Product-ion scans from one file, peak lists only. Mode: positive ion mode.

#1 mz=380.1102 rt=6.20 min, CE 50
124.051|25; 142.061|11; 163.061|6; 181.072|100; 182.076|6; 255.040|41; 273.051|62

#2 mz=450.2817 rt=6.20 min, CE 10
444.277|1; 450.281|100

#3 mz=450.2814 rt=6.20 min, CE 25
154.086|44; 171.113|7; 172.097|100; 173.100|7; 197.128|8; 230.144|4; 263.160|33; 288.192|13; 306.191|4; 315.197|36; 315.698|11; 342.202|60; 343.206|10; 345.221|5; 360.729|9; 367.234|11; 373.245|11; 373.746|4; 379.255|8; 400.250|40; 400.751|17; 401.924|8; 402.258|6; 418.776|6; 433.266|17; 444.278|5; 445.781|5; 450.281|75

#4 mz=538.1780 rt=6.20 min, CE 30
181.072|100; 182.082|36; 334.997|6; 404.154|8; 422.164|13; 423.168|4

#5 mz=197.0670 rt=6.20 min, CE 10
113.964|1; 197.067|100

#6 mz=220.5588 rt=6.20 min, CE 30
56.965|7; 124.051|6; 137.082|16; 142.061|4; 163.061|86; 164.065|5; 181.072|100; 182.076|6

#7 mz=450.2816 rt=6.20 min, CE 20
154.086|3; 171.113|1; 172.097|13; 173.100|1; 230.145|1; 263.160|4; 288.192|1; 315.197|11; 315.698|3; 342.202|9; 343.206|1; 345.222|1; 360.729|3; 361.230|1; 367.234|1; 373.245|1; 393.251|2; 400.250|10; 400.751|4; 401.252|1; 401.923|1; 402.258|1; 433.265|3; 434.269|1; 444.278|2; 445.782|1; 446.283|1; 450.282|100

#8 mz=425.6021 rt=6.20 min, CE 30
154.086|71; 155.090|5; 171.113|11; 172.097|100; 173.100|8; 184.120|7; 196.144|5; 197.129|15; 214.155|5; 215.139|8; 263.160|22; 269.173|12; 288.192|7; 314.705|6; 367.233|6; 400.250|5; 421.278|6

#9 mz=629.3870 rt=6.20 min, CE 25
154.086|12; 172.097|9; 232.165|6; 245.149|7; 367.234|8; 385.244|100; 386.248|10; 458.297|24; 629.387|33

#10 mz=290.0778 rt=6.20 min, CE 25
161.018|6; 181.072|100; 182.076|6; 209.051|6; 249.047|9; 255.040|16; 257.073|9; 267.057|34; 273.051|24; 285.068|5

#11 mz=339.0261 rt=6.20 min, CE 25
238.986|5; 254.010|51; 256.997|17; 270.005|41; 288.015|7; 295.000|7; 298.000|100; 299.003|7; 312.014|5; 315.886|9

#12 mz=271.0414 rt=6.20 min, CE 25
84.960|4; 89.060|8; 90.977|100; 133.086|5; 135.003|5; 161.012|4; 181.072|7; 219.018|6; 225.036|11; 231.957|6; 253.002|6; 261.057|11

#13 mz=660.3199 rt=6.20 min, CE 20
101.071|45; 178.228|7; 200.103|13; 201.087|18; 225.123|15; 242.150|6; 243.134|6; 290.134|7; 312.119|13; 329.145|17; 330.129|8; 341.182|10; 353.182|100; 354.185|7; 371.192|74; 372.196|5; 400.182|14; 418.193|37; 424.219|59; 442.229|62; 443.213|5; 543.278|9; 553.261|28; 562.716|6; 571.272|62; 572.275|8; 642.309|6; 660.320|32

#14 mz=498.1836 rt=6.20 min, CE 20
70.029|6; 72.081|88; 203.066|5; 231.061|13; 240.134|100; 241.137|7; 268.129|53; 312.119|31; 330.129|39; 337.151|12; 369.141|4; 383.156|60; 384.158|6; 452.177|12; 480.172|19; 481.176|4; 498.180|13

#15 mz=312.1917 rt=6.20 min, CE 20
57.070|8; 71.086|6; 81.070|4; 85.101|4; 91.054|6; 95.086|5; 123.092|5; 124.076|100; 141.102|8; 154.086|40; 172.097|92; 173.100|5; 198.896|5; 230.890|16; 248.900|33; 251.139|25; 257.247|6; 266.911|4; 270.918|7; 273.128|15; 276.171|4; 288.928|12; 293.959|4; 294.181|65; 295.184|6; 312.192|56

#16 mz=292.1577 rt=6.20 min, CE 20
60.080|4; 85.028|2; 89.041|28; 97.064|1; 130.085|1; 132.083|4; 145.049|2; 146.996|1; 160.060|2; 162.021|2; 185.080|4; 223.062|2; 228.913|1; 230.139|2; 232.928|2; 233.084|6; 238.038|1; 238.888|2; 250.938|1; 251.040|1; 252.018|4; 264.931|1; 269.051|2; 269.970|1; 270.028|8; 274.092|1; 292.158|100

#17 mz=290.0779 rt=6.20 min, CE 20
161.018|14; 181.072|100; 182.076|6; 209.051|7; 243.914|4; 248.900|6; 249.028|7; 249.047|14; 255.040|7; 266.911|4; 267.057|54; 268.059|7; 273.051|12; 285.067|9

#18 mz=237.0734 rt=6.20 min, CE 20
56.965|2; 84.960|1; 115.964|1; 123.044|1; 133.975|1; 134.012|1; 147.033|2; 169.933|2; 172.943|3; 179.987|1; 181.072|1; 190.953|8; 191.023|2; 191.070|1; 195.065|2; 195.959|3; 195.980|3; 197.996|4; 209.033|1; 210.092|4; 213.923|6; 213.969|8; 213.991|4; 214.964|2; 231.932|1; 231.980|3; 232.975|2; 237.073|100

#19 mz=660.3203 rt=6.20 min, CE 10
178.231|1; 181.072|2; 371.193|4; 418.193|2; 424.220|1; 442.229|4; 480.033|1; 553.262|4; 554.265|1; 562.716|2; 571.272|10; 572.275|1; 642.308|3; 660.319|100

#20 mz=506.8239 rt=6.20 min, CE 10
506.319|1; 506.333|3; 506.494|4; 506.824|100; 506.983|3

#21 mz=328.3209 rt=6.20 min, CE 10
72.081|1; 164.921|1; 237.991|1; 239.149|2; 252.997|1; 263.894|1; 264.873|1; 269.016|1; 282.884|2; 283.175|3; 287.888|1; 304.901|1; 304.923|1; 304.984|1; 310.128|1; 311.170|1; 328.321|100

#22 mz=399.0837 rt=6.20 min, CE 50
56.965|35; 97.991|13; 116.002|9; 154.029|19; 172.039|10; 237.029|7; 255.040|98; 273.051|100; 274.054|4

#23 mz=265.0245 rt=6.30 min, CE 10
84.960|2; 135.003|1; 158.996|1; 205.002|1; 219.018|2; 222.990|1; 223.013|1; 224.001|1; 225.036|1; 237.029|2; 241.001|1; 241.918|1; 247.012|1; 247.242|1; 255.040|12; 265.024|100

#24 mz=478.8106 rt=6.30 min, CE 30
154.086|84; 155.089|6; 171.113|44; 172.097|100; 173.100|7; 189.123|7; 196.145|7; 197.128|15; 214.155|11; 215.139|36; 232.165|14; 290.694|7; 321.220|6; 342.202|17; 354.226|4; 363.231|11; 367.233|9; 375.747|14; 384.261|12; 384.752|50; 385.247|15; 393.266|6; 402.271|6; 406.274|10; 469.806|13; 470.300|10; 470.799|5; 478.811|39

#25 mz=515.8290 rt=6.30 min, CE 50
110.096|5; 153.102|6; 154.086|100; 155.089|7; 171.113|15; 172.097|22; 196.144|14; 197.128|23; 214.155|6; 215.139|8; 367.234|4

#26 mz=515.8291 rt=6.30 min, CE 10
515.325|3; 515.661|4; 515.830|100; 515.998|5

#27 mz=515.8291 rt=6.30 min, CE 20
154.086|2; 171.112|1; 172.097|6; 215.139|9; 216.143|1; 263.160|1; 306.202|2; 342.202|2; 385.245|2; 421.771|1; 430.284|1; 506.823|1; 515.830|100

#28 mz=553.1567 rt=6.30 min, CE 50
110.070|8; 128.001|4; 146.011|7; 152.996|7; 164.022|6; 171.007|28; 189.017|8; 196.038|6; 197.022|7; 207.007|12; 224.033|21; 225.017|100; 226.085|9; 227.033|5; 242.044|44; 242.080|5; 243.028|95; 244.096|10; 260.055|7; 261.039|8; 269.091|15; 270.039|7; 287.102|7; 295.107|10; 313.117|4; 323.102|33; 341.113|40

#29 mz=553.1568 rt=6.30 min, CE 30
110.070|8; 224.034|6; 225.017|100; 242.044|13; 243.028|64; 269.007|9; 269.091|22; 287.018|11; 287.102|8; 295.107|13; 313.118|4; 323.102|72; 341.112|30; 347.065|5; 392.124|4; 394.139|14; 420.118|39; 437.145|43; 438.129|5; 463.161|65; 464.164|7; 491.156|9; 509.167|36; 510.169|4; 535.146|9; 553.157|46

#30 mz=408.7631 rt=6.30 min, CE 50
118.086|10; 153.102|10; 154.086|100; 155.089|7; 171.113|16; 172.097|10; 184.121|11; 196.145|13; 197.128|15; 214.155|4

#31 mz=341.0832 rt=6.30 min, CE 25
161.018|100; 255.040|4; 273.050|6

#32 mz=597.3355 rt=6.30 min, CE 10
508.288|1; 597.335|100

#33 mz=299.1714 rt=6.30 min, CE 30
86.096|96; 89.059|7; 90.054|89; 95.085|4; 110.071|26; 138.066|7; 161.018|11; 166.061|6; 167.092|5; 179.092|5; 195.087|5; 197.103|13; 204.933|11; 207.088|5; 208.072|17; 222.944|5; 225.098|100; 226.102|7; 293.161|7

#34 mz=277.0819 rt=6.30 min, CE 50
55.934|14; 56.964|32; 70.028|12; 72.080|83; 84.044|100; 84.959|17; 88.039|11; 99.007|14; 128.001|11; 129.102|16; 143.997|15; 146.012|12; 150.055|27; 155.012|10; 157.062|18; 159.060|16; 163.885|21; 169.932|12; 170.070|18; 171.008|14; 171.060|12; 173.058|17; 197.023|13; 224.034|10; 225.018|21; 230.081|13; 242.045|12; 243.029|20

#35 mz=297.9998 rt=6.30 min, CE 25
238.986|22; 254.010|100; 255.013|5; 256.997|72; 275.008|6; 298.000|62

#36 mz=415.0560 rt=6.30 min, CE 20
161.018|1; 181.072|1; 238.038|1; 252.018|2; 254.009|1; 270.028|4; 271.032|1; 271.154|1; 308.044|1; 336.039|1; 357.048|1; 371.066|1; 375.021|1; 375.059|1; 389.076|1; 415.056|100

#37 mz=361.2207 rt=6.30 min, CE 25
154.086|53; 171.113|6; 172.097|100; 173.100|8; 197.128|15; 215.139|15; 221.139|19; 230.144|5; 243.162|4; 246.133|11; 252.167|8; 258.157|7; 263.160|18; 267.163|10; 270.181|6; 288.192|22; 315.197|5; 321.689|6; 352.214|13; 352.716|4; 361.220|12

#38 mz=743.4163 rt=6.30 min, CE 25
743.416|100

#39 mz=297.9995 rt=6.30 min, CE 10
161.018|1; 181.072|1; 232.928|2; 250.939|1; 254.009|1; 256.263|1; 275.002|1; 279.059|1; 279.232|1; 279.988|1; 280.014|1; 280.997|3; 298.000|100

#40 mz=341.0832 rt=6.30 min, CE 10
161.018|100

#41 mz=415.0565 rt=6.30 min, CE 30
110.071|3; 161.018|1; 163.061|20; 181.072|2; 226.038|4; 244.049|1; 252.018|3; 253.001|2; 254.010|5; 255.040|1; 270.028|6; 271.012|1; 273.051|1; 332.055|2; 344.055|1; 358.034|2; 369.050|2; 371.066|24; 372.069|2; 376.045|16; 377.047|2; 387.061|1; 389.077|22; 390.079|2; 415.056|100

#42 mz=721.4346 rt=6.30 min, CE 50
110.096|7; 126.091|4; 153.102|4; 154.086|100; 171.113|6; 172.097|8; 196.144|11; 197.128|14; 246.134|5

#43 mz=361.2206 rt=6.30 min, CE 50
82.065|7; 110.060|7; 110.096|11; 118.086|11; 126.091|7; 153.102|5; 154.086|100; 155.090|7; 172.097|18; 196.144|5; 197.128|30; 270.181|4

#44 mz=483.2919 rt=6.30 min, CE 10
482.256|1; 482.302|2; 482.559|1; 482.805|2; 482.975|5; 483.292|100; 483.557|1

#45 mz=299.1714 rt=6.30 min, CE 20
86.096|58; 90.054|100; 110.071|6; 161.018|14; 204.933|5; 208.071|5; 225.098|42; 252.997|4; 276.954|12; 293.161|5; 294.965|6

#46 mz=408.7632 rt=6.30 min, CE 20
135.113|4; 154.086|7; 171.113|23; 172.097|22; 173.100|2; 184.120|1; 189.123|7; 203.081|1; 204.085|1; 215.139|2; 251.173|21; 269.173|1; 281.149|2; 299.160|4; 314.705|18; 315.208|4; 335.734|4; 336.226|20; 336.728|3; 341.710|4; 342.208|2; 344.740|9; 345.240|2; 364.234|2; 399.758|27; 400.259|11; 400.755|3; 408.763|100

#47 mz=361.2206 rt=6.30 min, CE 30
118.086|5; 154.086|100; 155.089|7; 171.113|6; 172.097|98; 173.100|6; 196.145|6; 197.128|34; 214.155|5; 215.139|15; 221.139|22; 228.123|4; 246.134|11; 263.160|14; 267.162|4; 270.181|13; 288.192|28

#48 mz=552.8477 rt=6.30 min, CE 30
154.086|100; 155.089|6; 171.113|34; 172.097|51; 189.123|8; 197.128|30; 214.155|8; 215.139|77; 216.143|6; 232.165|13; 288.192|27; 306.203|28; 324.192|9; 342.202|91; 343.206|13; 359.228|7; 367.234|10; 373.737|8; 379.255|17; 385.245|62; 386.248|10; 395.257|9; 433.266|30; 458.789|9; 476.308|20; 484.313|26; 512.307|11; 552.848|25

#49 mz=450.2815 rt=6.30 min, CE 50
110.096|6; 118.086|8; 154.086|100; 155.089|8; 171.113|4; 172.097|24; 184.121|4; 196.145|11; 197.128|24; 270.181|5; 367.234|4

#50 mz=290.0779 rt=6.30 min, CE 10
161.018|12; 181.072|100; 182.076|6; 209.050|4; 247.016|7; 248.900|6; 249.028|9; 249.047|17; 266.910|5; 266.930|4; 267.057|60; 268.059|8; 285.068|10

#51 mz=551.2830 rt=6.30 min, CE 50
57.070|10; 67.055|5; 71.086|7; 72.081|5; 81.070|5; 83.061|10; 84.045|47; 86.097|44; 90.055|18; 91.054|5; 95.086|6; 101.071|29; 119.049|4; 131.118|5; 136.076|100; 137.079|5; 140.082|9; 141.066|7; 147.077|9; 154.087|6; 164.921|5; 168.077|11; 169.061|6; 181.072|4; 249.160|6; 257.125|11

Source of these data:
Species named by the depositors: Homo sapiens
Project: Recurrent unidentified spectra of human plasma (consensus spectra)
